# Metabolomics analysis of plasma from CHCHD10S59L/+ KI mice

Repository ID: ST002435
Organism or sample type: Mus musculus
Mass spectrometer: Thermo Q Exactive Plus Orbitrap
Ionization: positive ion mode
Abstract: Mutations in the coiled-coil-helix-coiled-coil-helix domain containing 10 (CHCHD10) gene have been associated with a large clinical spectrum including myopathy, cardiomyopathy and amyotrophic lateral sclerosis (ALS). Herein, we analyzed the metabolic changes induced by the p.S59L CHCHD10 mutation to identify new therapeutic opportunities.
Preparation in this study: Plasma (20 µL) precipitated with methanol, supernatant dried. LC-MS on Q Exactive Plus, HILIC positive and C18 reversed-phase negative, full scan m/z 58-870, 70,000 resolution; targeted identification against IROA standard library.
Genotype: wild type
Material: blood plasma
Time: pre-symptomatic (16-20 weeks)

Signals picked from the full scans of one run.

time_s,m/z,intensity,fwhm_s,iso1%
377,414.014,2.9e5,5,-
377,102.128,2.6e5,10,-
377,61.041,5.3e5,4,-
378,289.101,9.0e5,3,14
378,577.413,3.4e5,2,52
378,59.061,2.9e5,10,-
379,312.107,6.5e5,4,15
379,70.066,3.5e5,17,-
379,362.242,6.9e5,2,24
379,191.082,4.4e5,3,11
379,173.165,3.9e5,3,12
379,366.313,2.9e5,3,27
380,252.075,9.8e5,5,14
380,317.184,4.4e5,3,-
380,295.202,4.2e5,2,19
380,123.100,3.9e5,18,-
380,158.154,3.9e5,34,-
380,493.319,3.2e5,2,35
380,194.118,5.2e5,16,-
380,222.149,3.7e5,3,17
380,158.118,3.2e5,6,-
380,181.109,2.6e5,2,-
381,74.097,1.2e6,14,-
381,282.230,7.8e5,2,15
381,113.071,6.2e5,2,-
381,85.065,4.8e5,1,-
381,124.087,4.7e5,38,-
381,152.107,3.7e5,2,-
381,62.061,3.4e5,1,-
381,141.959,8.2e5,15,-
381,86.061,7.2e5,15,-
381,84.082,4.0e5,2,-
381,123.117,3.8e5,2,-
381,104.108,2.5e5,25,-
381,182.986,1.5e6,30,6
381,545.317,7.5e5,3,39
381,85.065,6.7e5,1,-
381,74.061,5.6e5,16,-
381,62.061,5.3e5,2,-
381,150.128,5.1e5,23,-
381,100.076,3.7e5,24,-
381,223.989,3.4e5,31,-
381,156.102,2.9e5,3,-
381,214.144,2.9e5,3,-
381,195.123,2.6e5,31,-
382,144.066,1.4e6,43,-
382,112.076,6.5e5,23,-
382,61.041,6.4e5,13,-
382,129.103,4.0e5,2,-
382,130.123,3.3e5,2,-
382,184.170,2.7e5,19,-
382,425.216,2.5e5,10,-
382,114.092,6.2e5,31,-
382,113.964,3.0e5,31,-
382,304.895,3.7e5,12,-
382,130.159,3.5e5,37,-
382,172.170,3.1e5,3,-
383,90.977,9.3e5,9,-
383,223.142,9.3e5,4,15
383,176.129,2.5e5,3,-
385,74.061,4.4e5,6,-
386,237.158,3.5e5,4,13
387,74.097,1.3e6,23,5
388,83.061,1.5e6,27,-
388,59.061,3.7e5,14,-
388,618.440,2.7e5,3,35
388,128.071,1.9e6,121,-
388,543.428,6.3e5,3,34
388,288.172,2.5e5,3,15
389,301.213,3.3e5,5,-
390,497.348,1.3e6,4,30
390,141.959,6.0e5,3,-
391,150.078,4.0e5,3,7
391,408.323,2.8e5,5,-
391,74.061,3.7e5,2,-
391,246.207,1.6e6,3,13
391,449.373,6.6e5,2,30
391,307.122,6.2e5,3,17
391,427.391,5.7e5,3,28
392,141.959,5.7e5,2,-
392,352.297,3.7e5,4,26
393,225.158,3.8e5,3,-
393,203.176,8.1e5,3,10
393,61.041,5.2e5,2,-
393,87.100,1.6e6,5,2
393,312.041,4.5e5,6,-
393,545.444,4.4e5,5,-
393,60.045,4.4e5,37,-
394,254.009,4.0e5,6,9
394,215.176,2.6e5,6,-
395,314.281,6.7e5,3,18
395,87.092,2.8e5,4,-
395,115.087,3.5e5,4,-
396,185.165,1.7e6,3,10
396,273.218,3.6e5,3,18
396,159.970,2.9e5,31,-
396,70.066,4.0e5,16,-
396,634.435,6.5e5,3,42
397,579.428,2.8e5,3,43
397,364.122,4.6e5,1,-
